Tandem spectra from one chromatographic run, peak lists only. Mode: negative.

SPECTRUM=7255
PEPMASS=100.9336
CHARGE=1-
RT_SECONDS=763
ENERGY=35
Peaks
	100.9331(1.00)
	83.9304(0.60)

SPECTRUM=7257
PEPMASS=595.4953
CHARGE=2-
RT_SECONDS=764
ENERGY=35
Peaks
	595.4925(1.00)
	577.4818(0.10)
	315.2533(0.07)
	279.2319(0.05)
	297.2428(0.03)
	559.4714(0.03)
	313.2377(0.03)
	281.2474(0.02)
	178.2966(0.01)
	390.9977(0.01)
	295.2270(0.01)
	346.9919(0.01)
	364.9817(0.01)
	342.9801(0.01)
	515.4822(0.01)
	366.9977(0.01)
	431.0091(0.01)
	411.0051(0.01)

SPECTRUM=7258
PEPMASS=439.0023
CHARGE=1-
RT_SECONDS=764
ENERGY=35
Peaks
	266.9855(1.00)
	228.9886(0.74)
	170.9867(0.70)
	204.9884(0.50)
	92.9952(0.49)
	294.9804(0.49)
	216.9888(0.48)
	314.9861(0.47)
	152.9961(0.47)
	192.9884(0.45)
	154.9918(0.45)
	248.9948(0.44)
	146.9868(0.43)
	222.9984(0.40)
	173.0024(0.39)
	180.9890(0.38)
	178.9922(0.37)
	244.9832(0.36)

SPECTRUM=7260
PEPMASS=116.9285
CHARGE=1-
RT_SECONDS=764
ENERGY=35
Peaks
	99.9252(1.00)
	116.9279(0.54)
	100.9254(0.06)
	73.0291(0.05)

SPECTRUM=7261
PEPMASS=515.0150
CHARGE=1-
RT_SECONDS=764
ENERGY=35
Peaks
	330.9799(1.00)
	350.9860(0.86)
	302.9855(0.85)
	370.9916(0.55)
	322.9915(0.52)
	112.9849(0.43)
	284.9944(0.42)
	264.9885(0.39)
	291.0048(0.35)
	311.0108(0.35)
	146.9869(0.32)
	305.0012(0.30)
	92.9952(0.30)
	228.9886(0.30)
	216.9887(0.29)
	320.9955(0.28)
	390.9985(0.26)
	108.9901(0.26)

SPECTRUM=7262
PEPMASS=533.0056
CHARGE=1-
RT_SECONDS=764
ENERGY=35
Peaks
	302.9851(1.00)
	340.9819(0.92)
	368.9764(0.91)
	329.0010(0.70)
	308.9948(0.66)
	388.9829(0.56)
	322.9914(0.48)
	290.9853(0.43)
	349.0068(0.39)
	266.9855(0.38)
	228.9887(0.37)
	408.9894(0.35)
	272.9947(0.33)
	252.9890(0.32)
	318.9803(0.31)
	369.0122(0.30)
	288.9891(0.30)
	220.9835(0.26)

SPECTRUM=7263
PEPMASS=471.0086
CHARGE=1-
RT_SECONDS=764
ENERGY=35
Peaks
	278.9853(1.00)
	306.9798(0.92)
	204.9885(0.79)
	240.9887(0.64)
	92.9952(0.57)
	178.9927(0.55)
	326.9865(0.54)
	186.9982(0.51)
	216.9887(0.50)
	112.9850(0.50)
	260.9947(0.48)
	170.9868(0.48)
	282.9986(0.43)
	120.9900(0.39)
	146.9869(0.38)
	242.9856(0.37)
	192.9890(0.36)
	190.9926(0.35)

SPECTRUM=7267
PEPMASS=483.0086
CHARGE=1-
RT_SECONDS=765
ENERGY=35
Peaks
	290.9853(1.00)
	318.9801(0.95)
	338.9861(0.81)
	272.9947(0.53)
	358.9919(0.48)
	252.9886(0.43)
	310.9918(0.36)
	266.9854(0.34)
	216.9884(0.34)
	112.9849(0.32)
	92.9952(0.30)
	108.9900(0.28)
	268.9831(0.27)
	146.9868(0.26)
	299.0102(0.26)
	240.9890(0.26)
	244.9833(0.24)
	279.0042(0.24)

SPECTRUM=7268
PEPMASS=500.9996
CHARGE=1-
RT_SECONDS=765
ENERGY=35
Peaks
	290.9851(1.00)
	356.9766(0.62)
	296.9950(0.56)
	337.0075(0.39)
	328.9822(0.38)
	317.0011(0.38)
	276.9882(0.34)
	376.9824(0.30)
	216.9886(0.30)
	240.9888(0.29)
	112.9850(0.26)
	310.9919(0.24)
	92.9953(0.22)
	192.9884(0.22)
	170.9866(0.21)
	260.9950(0.21)
	228.9886(0.19)
	266.9853(0.17)

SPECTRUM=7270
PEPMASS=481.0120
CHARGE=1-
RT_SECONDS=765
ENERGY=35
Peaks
	268.9831(1.00)
	272.9946(0.75)
	290.9851(0.73)
	255.2320(0.60)
	240.9887(0.58)
	252.9887(0.51)
	288.9896(0.51)
	112.9850(0.49)
	296.9949(0.47)
	316.9837(0.47)
	293.0009(0.46)
	108.9901(0.46)
	222.9980(0.42)
	202.9924(0.41)
	154.9919(0.41)
	276.9887(0.41)
	317.0021(0.40)
	170.9866(0.39)

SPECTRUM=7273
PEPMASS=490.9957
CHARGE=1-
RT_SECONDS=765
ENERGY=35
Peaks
	366.9784(1.00)
	316.9819(0.68)
	204.9886(0.52)
	242.9861(0.43)
	386.9852(0.41)
	92.9952(0.38)
	234.9981(0.36)
	306.9995(0.36)
	282.9987(0.36)
	216.9888(0.35)
	278.9861(0.35)
	112.9851(0.33)
	166.9923(0.32)
	68.9953(0.30)
	146.9872(0.30)
	250.9930(0.30)
	302.9865(0.29)
	108.9901(0.28)

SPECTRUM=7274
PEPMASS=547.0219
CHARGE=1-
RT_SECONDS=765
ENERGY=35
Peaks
	342.9799(1.00)
	362.9861(0.97)
	314.9854(0.83)
	382.9921(0.73)
	334.9915(0.50)
	290.9854(0.46)
	112.9850(0.38)
	296.9954(0.35)
	276.9890(0.34)
	323.0110(0.33)
	317.0019(0.32)
	402.9991(0.32)
	146.9867(0.28)
	92.9952(0.28)
	170.9867(0.27)
	354.9977(0.25)
	178.9925(0.25)
	423.0056(0.24)

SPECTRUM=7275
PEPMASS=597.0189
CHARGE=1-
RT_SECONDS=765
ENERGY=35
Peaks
	392.9766(1.00)
	364.9818(0.66)
	326.9854(0.60)
	412.9832(0.49)
	432.9881(0.43)
	346.9914(0.40)
	280.2350(0.39)
	279.2315(0.38)
	315.2535(0.38)
	290.9859(0.34)
	353.0007(0.33)
	332.9948(0.30)
	373.0071(0.30)
	112.9849(0.29)
	266.9854(0.29)
	452.9957(0.28)
	316.2565(0.27)
	297.2428(0.26)

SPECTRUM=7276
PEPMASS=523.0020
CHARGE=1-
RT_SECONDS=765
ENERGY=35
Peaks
	378.9785(1.00)
	398.9847(0.36)
	309.9836(0.30)
	112.9851(0.27)
	328.9821(0.27)
	216.9887(0.22)
	418.9925(0.21)
	246.9985(0.20)
	108.9901(0.20)
	92.9952(0.20)
	294.9991(0.20)
	266.9857(0.20)
	68.9953(0.19)
	312.9891(0.19)
	302.9855(0.18)
	274.9924(0.18)
	146.9869(0.18)
	170.9867(0.18)

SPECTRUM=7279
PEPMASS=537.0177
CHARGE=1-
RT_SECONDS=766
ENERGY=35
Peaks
	352.9817(1.00)
	372.9879(0.71)
	392.9946(0.38)
	112.9850(0.22)
	322.9919(0.21)
	413.0009(0.18)
	302.9854(0.18)
	68.9953(0.14)
	248.9953(0.14)
	266.9854(0.12)
	242.9861(0.12)
	216.9888(0.11)
	254.9859(0.11)
	92.9953(0.11)
	289.0085(0.11)
	290.9855(0.10)
	192.9888(0.10)
	324.9896(0.10)

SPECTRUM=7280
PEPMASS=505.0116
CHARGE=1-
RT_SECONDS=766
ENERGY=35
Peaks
	340.9824(1.00)
	360.9890(0.45)
	290.9859(0.26)
	380.9949(0.25)
	170.9870(0.13)
	112.9850(0.12)
	216.9896(0.11)
	68.9953(0.10)
	288.9908(0.10)
	236.9958(0.09)
	202.9930(0.09)
	296.9949(0.09)
	219.0047(0.08)
	401.0012(0.08)
	108.9901(0.08)
	292.9839(0.08)
	198.9987(0.08)
	266.9864(0.07)

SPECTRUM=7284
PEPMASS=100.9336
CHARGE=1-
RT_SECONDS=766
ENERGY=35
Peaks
	100.9330(1.00)
	83.9304(0.71)

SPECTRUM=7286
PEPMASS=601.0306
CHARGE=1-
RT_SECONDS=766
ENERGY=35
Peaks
	376.9818(1.00)
	396.9882(0.74)
	416.9950(0.44)
	326.9853(0.27)
	437.0007(0.26)
	112.9850(0.24)
	390.9780(0.17)
	346.9925(0.14)
	290.9851(0.14)
	302.9860(0.14)
	340.9822(0.14)
	146.9869(0.13)
	170.9874(0.13)
	68.9954(0.13)
	324.9899(0.13)
	316.9833(0.12)
	366.9991(0.12)
	216.9890(0.12)

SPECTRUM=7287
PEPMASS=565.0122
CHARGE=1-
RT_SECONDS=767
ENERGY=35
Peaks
	352.9816(1.00)
	314.9857(0.91)
	341.0009(0.85)
	380.9764(0.83)
	400.9829(0.49)
	334.9914(0.48)
	361.0070(0.46)
	420.9901(0.45)
	320.9947(0.44)
	381.0129(0.39)
	354.9976(0.36)
	279.2316(0.33)
	264.9889(0.32)
	278.9855(0.31)
	204.9886(0.31)
	302.9859(0.30)
	108.9900(0.30)
	266.9861(0.28)

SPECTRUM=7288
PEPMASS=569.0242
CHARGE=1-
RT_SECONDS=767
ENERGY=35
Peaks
	364.9815(1.00)
	283.2628(0.73)
	384.9880(0.70)
	404.9945(0.36)
	424.9997(0.24)
	314.9859(0.19)
	334.9913(0.16)
	112.9851(0.16)
	378.9792(0.14)
	284.2664(0.13)
	445.0063(0.12)
	278.9853(0.12)
	328.9821(0.12)
	266.9861(0.12)
	192.9892(0.11)
	224.0684(0.11)
	220.9836(0.11)
	290.9859(0.11)

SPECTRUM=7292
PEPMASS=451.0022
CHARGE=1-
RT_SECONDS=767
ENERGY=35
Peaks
	306.9801(1.00)
	278.9852(0.80)
	240.9884(0.75)
	326.9866(0.68)
	170.9868(0.47)
	92.9953(0.40)
	287.0106(0.39)
	68.9953(0.37)
	204.9885(0.37)
	260.9948(0.36)
	267.0044(0.36)
	346.9925(0.35)
	112.9850(0.35)
	246.9982(0.35)
	254.9858(0.33)
	228.9888(0.32)
	116.9951(0.31)
	390.9785(0.30)

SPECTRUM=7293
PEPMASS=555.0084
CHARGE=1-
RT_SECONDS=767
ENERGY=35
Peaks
	390.9784(1.00)
	340.9818(0.53)
	481.4248(0.38)
	463.4142(0.34)
	410.9859(0.33)
	112.9849(0.30)
	266.9856(0.26)
	430.9920(0.25)
	290.9859(0.21)
	286.9921(0.21)
	146.9872(0.19)
	228.9891(0.19)
	204.9887(0.18)
	351.0054(0.18)
	306.9990(0.18)
	108.9900(0.17)
	321.9841(0.17)
	92.9952(0.16)

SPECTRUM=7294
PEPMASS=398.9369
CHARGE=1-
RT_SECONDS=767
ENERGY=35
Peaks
	79.9568(1.00)
	98.9552(0.58)
	398.9349(0.25)
	210.9978(0.21)
	190.9916(0.17)
	68.9953(0.15)
	118.9920(0.15)
	228.9886(0.14)
	92.9952(0.14)
	231.0040(0.13)
	112.9849(0.13)
	290.9852(0.13)
	178.9919(0.12)
	108.9901(0.12)
	168.9894(0.12)
	96.9596(0.11)
	226.9927(0.11)
	318.9801(0.11)

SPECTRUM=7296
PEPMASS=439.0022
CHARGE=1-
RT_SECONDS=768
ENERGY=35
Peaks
	266.9852(1.00)
	228.9885(0.98)
	170.9866(0.62)
	178.9925(0.61)
	294.9802(0.59)
	146.9870(0.53)
	244.9832(0.51)
	92.9952(0.50)
	68.9953(0.50)
	216.9893(0.48)
	378.9792(0.48)
	264.9886(0.47)
	314.9859(0.47)
	204.9886(0.45)
	186.9982(0.45)
	222.9987(0.45)
	248.9949(0.45)
	250.9927(0.44)

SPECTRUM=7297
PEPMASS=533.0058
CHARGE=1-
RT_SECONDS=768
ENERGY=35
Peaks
	340.9817(1.00)
	302.9854(0.93)
	368.9762(0.82)
	329.0012(0.56)
	388.9828(0.55)
	308.9950(0.51)
	322.9914(0.46)
	266.9854(0.40)
	112.9850(0.40)
	349.0073(0.39)
	204.9886(0.35)
	290.9857(0.35)
	192.9887(0.33)
	288.9882(0.31)
	108.9900(0.31)
	369.0128(0.31)
	228.9885(0.30)
	240.9890(0.28)

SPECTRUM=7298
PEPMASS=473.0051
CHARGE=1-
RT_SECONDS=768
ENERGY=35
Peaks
	328.9819(1.00)
	348.9880(0.50)
	205.1587(0.26)
	112.9850(0.24)
	68.9953(0.23)
	204.9886(0.20)
	278.9858(0.19)
	368.9940(0.19)
	92.9952(0.19)
	146.9868(0.18)
	280.9829(0.17)
	224.9953(0.17)
	298.9920(0.17)
	170.9868(0.16)
	108.9900(0.14)
	252.9887(0.14)
	266.9859(0.13)
	180.9889(0.13)

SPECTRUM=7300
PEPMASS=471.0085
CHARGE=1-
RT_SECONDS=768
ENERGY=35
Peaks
	306.9801(1.00)
	278.9853(0.90)
	204.9885(0.69)
	240.9887(0.67)
	178.9927(0.59)
	112.9849(0.58)
	186.9982(0.57)
	326.9866(0.54)
	92.9952(0.49)
	216.9887(0.49)
	146.9868(0.47)
	192.9888(0.46)
	242.9857(0.45)
	68.9953(0.45)
	180.9890(0.43)
	260.9948(0.40)
	120.9901(0.39)
	158.9869(0.38)

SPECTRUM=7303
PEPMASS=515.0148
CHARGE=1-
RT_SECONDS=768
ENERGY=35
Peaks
	350.9860(1.00)
	302.9854(0.97)
	330.9798(0.88)
	322.9916(0.59)
	370.9921(0.57)
	112.9849(0.48)
	284.9944(0.38)
	92.9952(0.37)
	264.9886(0.35)
	216.9885(0.35)
	266.9852(0.35)
	228.9888(0.34)
	390.9984(0.34)
	305.0009(0.34)
	204.9887(0.32)
	278.9856(0.31)
	170.9867(0.29)
	154.9919(0.29)

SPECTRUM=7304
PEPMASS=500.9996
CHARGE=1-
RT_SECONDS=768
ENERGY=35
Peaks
	290.9854(1.00)
	356.9766(0.56)
	296.9950(0.54)
	317.0013(0.49)
	328.9821(0.38)
	112.9850(0.35)
	376.9829(0.34)
	276.9889(0.33)
	240.9887(0.32)
	204.9886(0.31)
	337.0076(0.28)
	216.9887(0.28)
	228.9888(0.28)
	146.9868(0.25)
	92.9953(0.25)
	170.9868(0.23)
	310.9920(0.23)
	357.0146(0.22)

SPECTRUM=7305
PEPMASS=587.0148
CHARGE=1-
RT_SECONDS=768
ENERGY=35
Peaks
	402.9787(1.00)
	422.9852(0.47)
	352.9818(0.33)
	442.9903(0.24)
	112.9849(0.22)
	216.9888(0.19)
	372.9869(0.18)
	298.9930(0.15)
	462.9977(0.13)
	278.9859(0.13)
	108.9901(0.13)
	242.9866(0.13)
	316.9834(0.13)
	246.9987(0.12)
	266.9862(0.12)
	354.9787(0.12)
	68.9953(0.12)
	328.9831(0.11)

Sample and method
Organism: Homo sapiens
MS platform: Thermo Orbitrap Fusion Lumos Tribrid
Run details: time: day 28 after CAR T infusion; method: reversed-phase negative; clinical group: leukemia, short-term responder to CD19 CAR T therapy; material: bone marrow serum; treatment: CD19 CAR T cell therapy; outcome: Short term responders
Dataset: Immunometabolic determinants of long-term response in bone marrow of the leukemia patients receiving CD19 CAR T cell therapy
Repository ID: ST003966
